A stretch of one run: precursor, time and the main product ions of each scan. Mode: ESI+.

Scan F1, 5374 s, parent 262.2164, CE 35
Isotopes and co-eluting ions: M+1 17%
104.9309 <53>
121.9330 <100>

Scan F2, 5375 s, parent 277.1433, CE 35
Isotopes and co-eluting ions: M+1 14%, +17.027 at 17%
116.8913 <3>
118.9684 <4>
121.0103 <5>
135.0165 <4>
136.1585 <4>
149.0014 <6>
153.9919 <11>
162.1948 <7>
167.1195 <7>
172.0841 <8>
177.1601 <7>
184.8471 <6>
193.0568 <4>
195.0138 <16>
207.2052 <6>
219.2025 <6>
231.1192 <11>
233.0994 <14>
235.2481 <100>
245.2460 <4>
259.1151 <47>
260.0638 <11>

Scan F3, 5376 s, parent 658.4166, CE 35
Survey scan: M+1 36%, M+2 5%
227.1884 <3>
229.1532 <7>
307.1879 <7>
319.3336 <2>
369.3347 <2>
443.4999 <15>
461.3367 <100>
479.3878 <19>
515.4312 <2>
517.2759 <4>
586.8339 <2>
594.5117 <2>
595.3193 <2>
605.4037 <41>
622.8256 <3>
623.4704 <7>
640.5877 <8>

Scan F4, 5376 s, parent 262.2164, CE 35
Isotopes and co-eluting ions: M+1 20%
104.9528 <52>
121.9461 <100>

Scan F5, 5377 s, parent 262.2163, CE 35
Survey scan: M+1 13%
104.9443 <54>
121.9539 <100>

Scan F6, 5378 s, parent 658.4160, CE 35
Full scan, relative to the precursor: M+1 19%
229.1676 <5>
233.1896 <3>
307.2303 <5>
323.2623 <3>
369.4391 <3>
443.3790 <11>
461.3968 <100>
479.4548 <7>
569.7547 <2>
605.4630 <39>
623.3354 <4>
640.5391 <17>

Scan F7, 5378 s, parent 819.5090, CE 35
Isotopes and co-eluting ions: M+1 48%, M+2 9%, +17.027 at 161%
261.1888 <6>
262.2228 <7>
313.3657 <12>
314.2789 <16>
335.3519 <4>
467.8373 <6>
541.3851 <7>
542.3827 <21>
563.6840 <12>
564.5119 <8>
574.5172 <30>
576.4092 <4>
591.1846 <23>
592.3627 <100>
730.6544 <4>
748.2377 <8>
760.7034 <9>
761.4505 <96>
766.3257 <9>
776.3630 <4>
784.7018 <5>
802.4066 <63>

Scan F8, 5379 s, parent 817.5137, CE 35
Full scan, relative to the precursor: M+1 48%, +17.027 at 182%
261.2034 <13>
313.3766 <42>
333.2914 <6>
335.4016 <20>
465.3005 <4>
469.1556 <6>
491.3085 <4>
525.1970 <5>
539.4659 <22>
561.3207 <23>
573.4501 <47>
591.3497 <100>
627.4476 <7>
663.5049 <5>
681.8378 <4>
719.4268 <7>
727.7023 <5>
745.6005 <9>
763.5859 <14>
781.5569 <8>
798.8577 <15>
799.5428 <42>

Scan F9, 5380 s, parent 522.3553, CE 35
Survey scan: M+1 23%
184.0111 <29>
185.0973 <6>
504.5412 <23>
505.3926 <100>

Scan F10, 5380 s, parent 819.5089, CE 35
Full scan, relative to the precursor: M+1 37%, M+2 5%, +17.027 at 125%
313.2942 <16>
314.3310 <12>
317.3143 <5>
318.3231 <4>
354.0956 <6>
468.1893 <5>
480.5542 <4>
541.2200 <6>
542.3653 <7>
563.1787 <5>
564.2244 <5>
573.9014 <5>
574.5452 <23>
591.5849 <31>
592.4974 <80>
616.9998 <5>
748.4911 <5>
761.4370 <100>
766.4637 <11>
776.4929 <3>
784.3828 <10>
802.3344 <67>

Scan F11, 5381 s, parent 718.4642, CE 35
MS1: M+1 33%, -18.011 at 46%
260.2952 <11>
265.0803 <12>
287.2994 <11>
310.1606 <13>
374.3607 <13>
396.9375 <11>
491.0442 <31>
502.1219 <27>
523.4193 <21>
543.3931 <11>
548.5051 <14>
549.4174 <20>
558.0765 <26>
576.5034 <30>
577.5242 <100>
583.5662 <21>
626.6041 <30>
630.2722 <14>
636.5567 <12>
661.0241 <38>
672.3915 <23>
700.7700 <42>

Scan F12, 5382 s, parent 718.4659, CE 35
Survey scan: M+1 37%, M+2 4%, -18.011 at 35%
253.1104 <12>
301.0620 <11>
455.8737 <18>
479.4017 <11>
480.4424 <11>
487.2173 <14>
492.4184 <22>
539.5576 <15>
556.4583 <24>
564.8439 <18>
576.0161 <28>
576.8047 <13>
577.4312 <100>
578.1746 <23>
584.4124 <55>
618.7797 <19>
621.4922 <11>
626.3596 <28>
628.4322 <17>
659.3181 <20>
687.2313 <19>
700.3375 <33>

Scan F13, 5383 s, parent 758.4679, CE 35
280.9851 <9>
307.1921 <11>
341.2113 <7>
443.5012 <8>
461.4165 <100>
465.3391 <54>
466.4044 <16>
479.5320 <8>
511.3705 <9>
529.3989 <32>
533.0092 <23>
533.8836 <30>
543.2711 <11>
547.4001 <8>
561.4913 <6>
567.5812 <6>
587.5068 <5>
596.6597 <6>
605.2890 <10>
705.3150 <6>
740.0374 <18>
740.8894 <10>

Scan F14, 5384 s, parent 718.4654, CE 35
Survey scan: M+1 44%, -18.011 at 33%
216.2761 <11>
236.1123 <18>
343.2162 <11>
381.2870 <14>
392.4504 <15>
423.7192 <11>
506.5551 <17>
538.5253 <11>
574.9770 <19>
576.9083 <48>
577.7285 <100>
583.7800 <62>
584.4730 <14>
604.4517 <9>
611.7477 <12>
626.4212 <10>
633.2493 <10>
636.7983 <20>
657.5409 <11>
682.7134 <17>
700.4124 <47>
701.7115 <21>

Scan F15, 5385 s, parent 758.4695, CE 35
233.1240 <9>
281.1785 <5>
289.2828 <6>
307.3129 <7>
357.2727 <7>
443.2009 <7>
461.3585 <100>
465.2789 <24>
466.3401 <17>
479.3824 <22>
502.2875 <7>
511.4416 <10>
529.4211 <32>
533.3611 <26>
534.5264 <23>
547.3533 <17>
573.6899 <6>
595.5917 <10>
605.3773 <8>
699.4324 <7>
739.3499 <13>
740.5486 <5>

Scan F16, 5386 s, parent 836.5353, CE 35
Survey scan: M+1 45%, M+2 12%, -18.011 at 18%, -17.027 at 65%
313.3784 <23>
314.3642 <22>
331.1745 <3>
335.2232 <18>
336.1807 <14>
468.2026 <4>
490.2090 <3>
541.3661 <10>
542.3422 <21>
563.2001 <8>
564.1893 <11>
573.3360 <19>
574.4228 <70>
592.2007 <61>
682.6569 <4>
748.2667 <8>
766.3729 <9>
784.5459 <7>
801.8655 <7>
802.5031 <40>
819.0717 <5>
820.3301 <100>

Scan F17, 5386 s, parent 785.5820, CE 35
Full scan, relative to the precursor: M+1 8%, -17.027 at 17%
387.3206 <11>
388.4559 <21>
399.4243 <4>
423.1051 <5>
425.3980 <7>
451.0121 <6>
479.1692 <5>
503.5278 <9>
505.6048 <5>
521.3717 <11>
573.6594 <5>
578.2636 <4>
581.4875 <6>
600.6725 <5>
618.3455 <5>
619.1873 <14>
623.4230 <18>
635.4155 <4>
643.5629 <25>
644.5152 <100>
742.1664 <7>
767.4619 <7>

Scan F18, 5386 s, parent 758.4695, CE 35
307.2671 <13>
313.1692 <11>
331.3462 <9>
373.0572 <10>
437.4303 <17>
443.2431 <33>
451.4475 <12>
461.4332 <100>
465.1907 <48>
466.3436 <39>
478.3998 <16>
479.3526 <32>
511.4157 <13>
529.3763 <49>
533.2755 <44>
534.4433 <12>
547.3877 <14>
605.3254 <30>
712.0264 <11>
722.2894 <10>
739.9932 <26>
740.8199 <16>

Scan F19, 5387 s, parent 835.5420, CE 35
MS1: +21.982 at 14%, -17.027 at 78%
314.2971 <21>
318.3483 <5>
335.3842 <25>
336.2955 <7>
466.2076 <5>
496.5190 <7>
497.5223 <5>
539.2877 <15>
540.3348 <10>
561.2485 <9>
562.1893 <7>
573.4576 <6>
574.6015 <100>
591.0735 <23>
592.3054 <71>
694.6122 <4>
764.4855 <5>
782.4482 <13>
800.3533 <30>
816.6427 <7>
817.7461 <11>
818.3472 <95>

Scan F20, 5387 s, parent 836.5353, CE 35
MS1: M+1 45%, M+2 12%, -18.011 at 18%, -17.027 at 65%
313.2602 <100>
314.2532 <17>
315.2625 <8>
335.1756 <6>
337.3943 <44>
467.3159 <9>
541.3667 <32>
542.3436 <8>
543.1879 <7>
564.4838 <6>
565.2006 <35>
574.5563 <36>
575.5760 <59>
590.6156 <7>
592.4565 <13>
593.4461 <51>
609.0793 <9>
749.5041 <8>
785.3587 <7>
803.4332 <43>
820.4866 <13>
821.1769 <76>

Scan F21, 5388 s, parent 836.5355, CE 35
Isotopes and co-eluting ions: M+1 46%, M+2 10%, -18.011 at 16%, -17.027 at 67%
243.1892 <5>
261.2122 <10>
313.2873 <51>
314.3427 <5>
335.3239 <38>
337.2495 <5>
353.2873 <6>
467.3193 <7>
539.2905 <5>
541.2873 <37>
563.3375 <27>
573.4150 <81>
575.5517 <8>
591.2508 <83>
592.4236 <6>
615.4988 <5>
747.4109 <10>
765.3067 <7>
783.4720 <17>
801.4178 <39>
818.4262 <9>
819.2469 <100>

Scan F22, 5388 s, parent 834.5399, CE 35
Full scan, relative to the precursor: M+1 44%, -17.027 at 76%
261.2025 <7>
313.3569 <45>
317.2699 <4>
335.2610 <57>
419.5078 <5>
465.4708 <7>
487.2637 <4>
496.4869 <10>
499.4834 <3>
525.2928 <3>
539.2328 <34>
561.3026 <33>
573.4581 <100>
591.3178 <91>
681.2690 <4>
745.5026 <8>
763.5357 <4>
781.4614 <16>
798.8665 <9>
799.5532 <52>
816.7957 <13>
817.4024 <83>

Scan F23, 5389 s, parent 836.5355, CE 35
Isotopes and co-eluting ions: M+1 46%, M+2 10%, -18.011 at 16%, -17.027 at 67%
261.2200 <8>
262.2121 <8>
313.2709 <31>
314.3667 <21>
335.3927 <11>
336.2523 <9>
453.8947 <4>
468.3471 <4>
541.2222 <15>
542.3289 <20>
563.1894 <6>
564.2356 <14>
573.5498 <17>
574.5026 <62>
591.5165 <19>
592.3709 <39>
608.9672 <5>
748.4289 <7>
766.2289 <5>
784.3304 <11>
802.3627 <39>
820.1663 <100>

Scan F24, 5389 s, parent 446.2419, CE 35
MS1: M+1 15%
200.9731 <20>
235.1623 <19>
282.1679 <13>
291.1534 <13>
315.1895 <21>
323.0436 <35>
331.9370 <16>
340.3020 <33>
367.1696 <22>
370.4225 <13>
371.7092 <16>
372.3573 <16>
380.1541 <15>
387.6571 <14>
390.4541 <24>
411.2718 <29>
427.6733 <31>
428.4301 <60>
429.0324 <74>
430.1488 <100>
431.1812 <15>
437.4013 <24>

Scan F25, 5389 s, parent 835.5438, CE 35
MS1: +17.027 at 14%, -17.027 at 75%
261.1968 <3>
313.3749 <31>
314.2894 <23>
335.2372 <21>
336.2856 <12>
419.3192 <7>
469.2497 <5>
496.5707 <8>
497.4808 <3>
539.2928 <4>
540.3197 <8>
556.9492 <5>
562.3115 <17>
573.2676 <11>
574.4433 <37>
580.4488 <5>
592.3577 <57>
729.9713 <4>
764.3399 <8>
782.4734 <13>
800.3084 <21>
818.2241 <100>

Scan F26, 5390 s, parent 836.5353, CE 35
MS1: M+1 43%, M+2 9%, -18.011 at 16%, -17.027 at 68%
243.2948 <3>
261.3252 <10>
313.2177 <57>
317.2991 <4>
335.2078 <33>
425.2598 <4>
467.2206 <5>
539.1678 <3>
541.3818 <31>
563.2225 <31>
573.5173 <76>
574.7050 <4>
575.5558 <8>
591.3649 <66>
592.3785 <9>
608.2134 <3>
747.3512 <7>
765.7018 <9>
783.4241 <13>
800.7123 <4>
801.4788 <28>
819.2824 <100>

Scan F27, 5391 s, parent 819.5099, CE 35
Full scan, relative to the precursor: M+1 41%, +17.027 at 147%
261.2845 <8>
313.3566 <30>
314.2757 <3>
317.3295 <6>
335.2589 <12>
351.3596 <3>
353.3976 <5>
467.2266 <3>
489.3495 <3>
541.3513 <31>
562.6478 <3>
563.3372 <20>
573.5540 <31>
591.4090 <100>
593.5091 <4>
615.3976 <7>
627.7141 <4>
681.1608 <4>
747.4478 <16>
765.4510 <12>
783.3693 <9>
801.4407 <53>

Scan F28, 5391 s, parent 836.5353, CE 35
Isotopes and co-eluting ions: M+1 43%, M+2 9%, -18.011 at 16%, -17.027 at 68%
313.2795 <41>
314.3076 <25>
335.3084 <23>
336.2542 <28>
337.7326 <7>
467.1951 <4>
518.4509 <6>
541.1036 <25>
542.2514 <26>
563.4358 <14>
564.4186 <24>
573.6596 <30>
574.5567 <100>
576.5795 <8>
591.2505 <17>
592.3094 <65>
646.6705 <4>
748.2712 <11>
766.5588 <14>
784.5083 <12>
802.4383 <64>
820.2517 <94>

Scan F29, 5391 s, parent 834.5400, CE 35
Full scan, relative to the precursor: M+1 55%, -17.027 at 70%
243.2265 <5>
261.2346 <8>
313.2661 <32>
317.3500 <8>
335.3467 <40>
353.0048 <3>
451.1958 <5>
496.4034 <19>
499.5967 <4>
517.4368 <5>
525.3326 <3>
539.2324 <32>
561.2296 <19>
573.3942 <72>
591.3292 <88>
607.8888 <4>
615.4831 <3>
693.2578 <8>
745.5135 <3>
781.2652 <13>
799.3759 <35>
817.3365 <100>

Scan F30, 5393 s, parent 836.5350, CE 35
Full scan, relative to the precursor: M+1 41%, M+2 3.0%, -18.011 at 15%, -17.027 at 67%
242.9857 <5>
261.2216 <8>
313.3239 <53>
317.3315 <6>
335.3424 <34>
353.1368 <4>
467.2139 <5>
489.1385 <5>
539.2640 <5>
541.1312 <38>
563.2496 <30>
573.5393 <89>
574.8479 <4>
575.5223 <5>
591.3159 <92>
593.3273 <7>
747.3874 <7>
765.4091 <8>
783.4213 <12>
801.3189 <47>
818.5976 <15>
819.3322 <100>

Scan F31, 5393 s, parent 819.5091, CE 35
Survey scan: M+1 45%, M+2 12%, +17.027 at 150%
261.2607 <7>
313.3249 <32>
317.3142 <6>
335.3526 <13>
353.3576 <4>
453.4156 <4>
467.1122 <5>
489.2392 <4>
499.5671 <3>
541.2733 <28>
563.3520 <18>
573.5269 <32>
591.3312 <100>
593.4804 <4>
615.6966 <4>
683.4792 <3>
747.4914 <11>
758.4300 <3>
765.4473 <11>
783.4733 <19>
800.7626 <5>
801.3649 <47>

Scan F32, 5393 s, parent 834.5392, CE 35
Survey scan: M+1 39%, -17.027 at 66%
243.1337 <3>
313.3185 <45>
317.2642 <6>
335.1929 <43>
379.1608 <4>
465.2459 <6>
469.4451 <3>
487.2973 <3>
496.4248 <11>
539.2769 <38>
561.2518 <34>
573.5223 <85>
591.3420 <82>
608.1270 <3>
615.3354 <3>
657.6093 <4>
727.6393 <4>
745.4150 <11>
763.3471 <3>
781.5130 <12>
799.4328 <38>
817.1486 <100>

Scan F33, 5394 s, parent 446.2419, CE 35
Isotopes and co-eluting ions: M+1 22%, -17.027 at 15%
176.9697 <21>
179.2057 <19>
196.1544 <16>
206.8443 <24>
231.2760 <14>
243.2309 <28>
253.0931 <15>
285.1738 <14>
298.3130 <27>
305.0579 <15>
308.2523 <24>
320.0615 <18>
338.7277 <30>
340.3709 <35>
368.8857 <30>
371.9024 <25>
374.9713 <19>
383.1096 <25>
411.4872 <31>
419.4437 <24>
428.4153 <100>
429.4057 <73>

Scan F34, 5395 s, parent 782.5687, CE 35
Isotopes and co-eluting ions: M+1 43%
235.2448 <4>
331.0452 <3>
387.3754 <17>
469.3066 <3>
502.4070 <6>
503.2836 <13>
504.3631 <6>
520.2576 <4>
521.3818 <9>
522.4081 <7>
528.4589 <5>
622.2646 <10>
643.4261 <100>
644.1906 <4>
645.5959 <2>
686.4481 <5>
704.7632 <2>
713.6151 <3>
738.3337 <4>
740.7724 <3>
741.4776 <5>
766.6694 <5>

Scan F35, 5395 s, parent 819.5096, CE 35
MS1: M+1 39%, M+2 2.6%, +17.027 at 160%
261.2810 <7>
313.3829 <36>
317.3515 <11>
330.8210 <3>
335.2499 <18>
351.2333 <3>
509.3027 <6>
517.4754 <4>
541.3112 <30>
563.1920 <17>
573.5269 <34>
590.5989 <4>
591.3530 <100>
592.6263 <4>
593.6039 <3>
647.4226 <3>
665.5053 <3>
681.7203 <4>
747.4523 <18>
765.3906 <6>
783.4662 <14>
801.3811 <67>

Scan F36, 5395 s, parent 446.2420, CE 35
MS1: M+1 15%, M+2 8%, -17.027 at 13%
167.0447 <16>
194.0410 <11>
271.3354 <14>
280.8313 <9>
296.2094 <41>
325.3955 <25>
338.2771 <31>
385.6849 <9>
388.2882 <20>
396.9909 <37>
404.4480 <15>
427.7281 <52>
428.6894 <100>
429.4735 <64>
430.2304 <40>
437.1622 <13>

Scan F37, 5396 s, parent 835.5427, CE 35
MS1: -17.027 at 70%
313.3001 <49>
314.3807 <24>
317.0785 <8>
335.2458 <30>
336.2758 <17>
496.2882 <14>
497.4112 <8>
539.1119 <25>
540.2126 <25>
561.2632 <11>
562.3089 <38>
573.4316 <18>
574.5168 <68>
592.2440 <85>
616.6717 <8>
663.6251 <10>
746.3710 <9>
782.4412 <13>
800.4236 <53>
817.4937 <21>
818.1995 <100>
818.8287 <8>

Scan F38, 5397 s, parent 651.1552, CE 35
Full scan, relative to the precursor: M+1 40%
271.1840 <100>
403.2439 <2>
433.1651 <5>
475.1649 <3>
519.1596 <63>
565.0860 <4>
632.9167 <4>

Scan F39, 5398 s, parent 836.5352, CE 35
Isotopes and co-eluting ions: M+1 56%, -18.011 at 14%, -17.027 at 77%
313.3228 <93>
314.2924 <30>
337.1864 <37>
467.2996 <13>
541.2639 <99>
542.2017 <26>
543.2845 <15>
558.8770 <13>
564.8458 <28>
565.5573 <16>
573.4614 <11>
574.3598 <20>
575.5546 <100>
577.4971 <11>
591.0502 <13>
592.5663 <61>
593.3182 <42>
610.2349 <11>
803.3755 <48>
820.4597 <28>
821.3019 <77>
821.9511 <9>

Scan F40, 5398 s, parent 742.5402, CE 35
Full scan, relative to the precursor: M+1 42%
224.1091 <27>
266.9575 <33>
320.8651 <49>
380.7943 <100>
450.3977 <30>
462.5084 <55>
503.3345 <69>
511.3635 <33>
513.3676 <27>
517.5753 <37>
528.5545 <33>
545.3597 <50>
597.4526 <34>
601.3438 <87>
608.1265 <51>
613.0653 <55>
638.0735 <28>
640.7558 <40>
699.0547 <49>
707.5779 <66>
710.4216 <29>
724.1258 <41>

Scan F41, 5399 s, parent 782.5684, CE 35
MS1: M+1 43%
365.2436 <3>
369.1275 <4>
387.2698 <15>
502.1927 <8>
504.4711 <8>
521.4120 <13>
522.5716 <2>
528.1321 <5>
546.4198 <7>
565.2226 <4>
578.5049 <4>
589.3477 <4>
600.5999 <3>
601.5369 <3>
637.6440 <4>
643.4385 <100>
658.5206 <5>
686.5938 <6>
705.0725 <3>
741.3066 <2>
748.5698 <3>
766.2543 <4>

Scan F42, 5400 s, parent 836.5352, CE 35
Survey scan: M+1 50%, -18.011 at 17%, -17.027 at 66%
313.3123 <86>
314.2380 <22>
336.3070 <20>
337.3559 <43>
541.3202 <51>
543.2524 <19>
564.4405 <27>
565.2690 <30>
573.4131 <12>
574.4037 <27>
575.5729 <100>
592.6063 <17>
593.3016 <36>
610.1666 <13>
749.2339 <10>
781.3853 <10>
785.4950 <15>
803.0530 <21>
803.6741 <33>
819.9499 <15>
821.1509 <70>
822.0181 <12>

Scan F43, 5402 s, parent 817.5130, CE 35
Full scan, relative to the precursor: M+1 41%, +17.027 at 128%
261.1992 <11>
313.3294 <29>
333.3220 <2>
335.3086 <11>
353.1660 <7>
433.3193 <2>
443.4106 <3>
461.1124 <2>
465.1946 <6>
539.1316 <10>
561.3278 <16>
573.3350 <20>
591.3218 <100>
615.4170 <4>
627.5493 <2>
696.4564 <3>
729.3846 <4>
745.2996 <4>
753.4554 <3>
763.4715 <11>
781.3591 <8>
799.3486 <55>

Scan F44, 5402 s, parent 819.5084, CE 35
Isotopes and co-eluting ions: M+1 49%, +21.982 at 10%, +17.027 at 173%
261.7377 <8>
318.3244 <9>
435.4259 <7>
508.4318 <8>
541.1779 <10>
542.3240 <12>
563.1968 <5>
564.3692 <10>
573.6076 <8>
574.5593 <9>
591.3051 <18>
592.3941 <100>
599.1684 <4>
637.0229 <6>
650.2608 <4>
682.5738 <4>
748.4505 <17>
760.8156 <10>
761.4732 <84>
766.3813 <19>
784.4122 <14>
802.4427 <53>

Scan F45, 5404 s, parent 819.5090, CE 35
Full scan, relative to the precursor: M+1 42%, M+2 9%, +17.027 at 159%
313.3185 <21>
332.3911 <2>
335.3868 <6>
336.1663 <8>
353.2141 <2>
541.4428 <11>
542.3055 <14>
563.1422 <5>
564.3829 <9>
573.4236 <8>
574.5009 <29>
582.1927 <3>
591.7264 <33>
592.5386 <44>
634.9222 <2>
637.2780 <5>
682.6441 <3>
748.5649 <11>
761.3891 <100>
766.3535 <10>
784.4402 <7>
802.3734 <50>

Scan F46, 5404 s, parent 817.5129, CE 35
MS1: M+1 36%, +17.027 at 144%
243.0946 <4>
261.1663 <12>
313.3175 <24>
335.2848 <12>
341.1186 <3>
353.1226 <5>
405.0869 <3>
427.3133 <7>
465.2061 <4>
491.4194 <7>
539.2474 <18>
561.4400 <17>
573.5082 <33>
591.3297 <100>
603.4206 <5>
615.3588 <6>
615.9763 <3>
681.7047 <3>
763.4952 <5>
781.0837 <8>
781.6953 <3>
799.3795 <51>

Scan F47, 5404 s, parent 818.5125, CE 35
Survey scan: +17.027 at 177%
244.1753 <13>
261.2606 <15>
313.3156 <27>
317.3074 <11>
335.4051 <10>
336.3863 <11>
525.4083 <16>
539.2862 <26>
540.1428 <17>
573.7017 <21>
574.5609 <47>
579.5167 <13>
591.7443 <56>
592.5026 <98>
616.4088 <15>
634.4319 <8>
648.2590 <27>
720.4282 <11>
746.0505 <13>
746.8298 <8>
782.6574 <22>
800.4474 <100>

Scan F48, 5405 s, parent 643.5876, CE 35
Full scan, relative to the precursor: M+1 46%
205.0315 <15>
221.1884 <44>
221.9717 <20>
325.2642 <30>
331.2548 <20>
351.2123 <17>
369.3789 <16>
373.2025 <25>
389.9588 <16>
406.2438 <33>
415.3106 <18>
427.6741 <30>
439.3733 <40>
545.2521 <43>
551.5539 <16>
569.2656 <16>
583.2838 <35>
585.4437 <36>
595.3915 <27>
597.4242 <27>
625.3134 <100>
626.0070 <89>

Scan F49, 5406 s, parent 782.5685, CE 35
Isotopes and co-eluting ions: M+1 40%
491.5679 <4>
502.4601 <100>
520.3983 <92>
546.4905 <3>
582.4421 <5>
599.4964 <3>
610.6071 <10>
749.9449 <4>

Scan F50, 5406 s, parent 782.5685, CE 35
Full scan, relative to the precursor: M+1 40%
337.1171 <3>
399.4590 <4>
434.9775 <2>
444.2656 <6>
445.0948 <3>
446.6782 <4>
499.3354 <5>
502.3688 <100>
503.3957 <42>
517.7432 <6>
520.3983 <95>
521.3876 <25>
594.1391 <3>
599.5412 <24>
600.6417 <9>
621.2615 <6>
764.9795 <6>
765.5853 <5>

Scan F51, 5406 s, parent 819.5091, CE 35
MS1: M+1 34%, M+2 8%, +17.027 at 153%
243.1443 <6>
261.2067 <7>
262.1740 <4>
313.3029 <20>
314.3384 <15>
335.2348 <7>
336.3193 <7>
541.3723 <11>
542.3680 <20>
563.5576 <10>
564.3144 <5>
573.4578 <4>
574.4542 <24>
591.3471 <30>
592.4031 <100>
637.1852 <7>
730.3246 <10>
748.1212 <13>
761.4335 <83>
766.4830 <17>
784.4487 <12>
802.3298 <60>

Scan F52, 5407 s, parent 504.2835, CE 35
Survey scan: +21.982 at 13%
183.2142 <9>
216.1692 <10>
230.2222 <7>
254.1591 <16>
254.8435 <6>
269.0995 <6>
282.3176 <24>
285.1041 <9>
328.2938 <9>
378.2538 <12>
389.0768 <14>
397.0547 <53>
404.6596 <13>
430.3955 <13>
441.1575 <14>
445.1240 <69>
446.3766 <9>
452.6837 <8>
460.3727 <15>
468.9656 <19>
486.1721 <37>
486.8026 <100>

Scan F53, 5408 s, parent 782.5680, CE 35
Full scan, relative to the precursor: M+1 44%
405.2503 <7>
410.2277 <4>
446.2690 <3>
453.5179 <8>
502.3679 <100>
520.3499 <67>
521.4426 <3>
572.3622 <6>
599.4085 <11>
649.7974 <3>
662.7044 <10>
695.4759 <5>
723.5936 <3>
746.7371 <5>
763.2546 <2>

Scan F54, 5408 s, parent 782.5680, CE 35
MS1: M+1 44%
302.3734 <3>
341.1486 <5>
425.8991 <2>
502.4433 <100>
503.3298 <37>
520.4617 <60>
521.3921 <24>
535.0139 <3>
563.3727 <10>
575.2033 <3>
599.2645 <2>
611.5138 <8>
619.0602 <3>
709.1680 <2>
711.0180 <4>
747.2671 <3>
764.7313 <5>
765.6840 <4>

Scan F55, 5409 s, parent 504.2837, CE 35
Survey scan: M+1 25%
166.1710 <5>
167.0662 <9>
169.0574 <7>
247.0619 <10>
252.0983 <5>
254.2347 <4>
266.8040 <11>
278.8823 <4>
309.2391 <15>
330.3492 <29>
343.9741 <5>
348.2720 <5>
351.2956 <12>
397.2526 <56>
444.5018 <16>
445.3579 <35>
446.3786 <4>
447.2971 <7>
463.1192 <5>
476.1508 <5>
486.3795 <100>
487.4192 <28>

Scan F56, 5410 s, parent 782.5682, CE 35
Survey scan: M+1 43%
264.2199 <3>
437.3945 <3>
502.5231 <100>
520.4040 <48>
598.0865 <6>
599.8697 <5>
609.3719 <3>
617.4252 <4>
624.2049 <3>
710.8777 <3>
719.3655 <2>
723.5050 <4>

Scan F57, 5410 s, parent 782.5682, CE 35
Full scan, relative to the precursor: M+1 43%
279.1482 <3>
295.2046 <2>
438.3851 <2>
502.3013 <100>
503.2981 <28>
520.3082 <69>
521.4700 <18>
559.3196 <3>
571.1923 <4>
629.4901 <4>
723.1473 <2>
737.5432 <4>
764.3920 <9>

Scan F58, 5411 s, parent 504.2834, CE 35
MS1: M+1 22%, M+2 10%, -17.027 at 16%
179.0510 <11>
191.1161 <9>
202.9830 <13>
226.8855 <7>
252.1563 <18>
264.0923 <11>
282.2170 <16>
287.0535 <24>
290.0885 <9>
310.2030 <9>
341.2778 <24>
356.1720 <29>
371.3610 <31>
397.2893 <59>
436.8658 <15>
444.5258 <20>
445.3387 <100>
445.9785 <17>
469.0312 <17>
475.4692 <14>
485.3332 <15>
486.4820 <78>

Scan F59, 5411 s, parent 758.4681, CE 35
257.0718 <7>
281.0409 <8>
307.1633 <8>
353.3560 <6>
369.3198 <8>
443.2898 <11>
461.4583 <100>
476.5699 <6>
478.2791 <7>
479.2000 <13>
496.4523 <9>
502.4011 <12>
519.4752 <10>
529.4044 <22>
543.5788 <6>
547.4278 <14>
561.4821 <10>
605.4404 <11>
623.5392 <9>
691.9872 <10>
709.0960 <10>
739.5087 <12>

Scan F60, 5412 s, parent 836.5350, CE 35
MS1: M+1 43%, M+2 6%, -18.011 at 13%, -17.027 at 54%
313.1941 <29>
314.3101 <20>
317.2563 <4>
335.3063 <21>
336.3205 <14>
436.1886 <4>
468.2334 <4>
541.3873 <13>
542.3785 <18>
563.3588 <17>
564.2911 <18>
573.4241 <14>
574.5120 <55>
576.2744 <6>
591.3153 <19>
592.4171 <59>
748.1260 <5>
766.4084 <7>
784.3959 <31>
802.3350 <39>
819.6039 <25>
820.3457 <100>

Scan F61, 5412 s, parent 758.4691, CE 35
229.1402 <8>
279.2227 <5>
297.3303 <10>
307.0703 <20>
313.0513 <9>
351.2672 <10>
461.3968 <100>
479.3912 <7>
496.4963 <7>
502.2865 <5>
511.4155 <5>
519.8645 <6>
529.3393 <36>
543.3575 <18>
547.2305 <16>
561.6666 <11>
605.2462 <11>
623.6185 <8>
633.3748 <7>
665.9016 <7>
699.4398 <5>
704.8661 <5>

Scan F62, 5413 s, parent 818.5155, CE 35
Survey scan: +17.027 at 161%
243.2229 <6>
261.2210 <5>
313.2349 <13>
335.3907 <7>
349.2701 <7>
351.6509 <6>
525.3556 <9>
540.5544 <9>
550.7617 <6>
561.1712 <8>
574.4553 <17>
579.4695 <19>
590.2195 <9>
591.2692 <14>
592.4163 <100>
648.3705 <25>
674.8270 <5>
746.4511 <14>
764.4296 <13>
774.5765 <7>
782.6429 <11>
800.5078 <43>

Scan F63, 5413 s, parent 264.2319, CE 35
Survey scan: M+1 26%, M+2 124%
95.0077 <6>
109.0950 <8>
123.1008 <25>
135.0460 <6>
149.0908 <48>
163.0616 <2>
205.0969 <100>
246.1475 <3>

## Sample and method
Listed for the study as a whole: Petroselinum crispum, blank sample
MS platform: LTQ-FT (Thermo Fisher Scientific)
Run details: cultivar: Paramount; organism: Petroselinum crispum; tissue: shoot; treatment: greenhouse grown, 34S labeled
Study: LC-MS analysis of parsley
Repository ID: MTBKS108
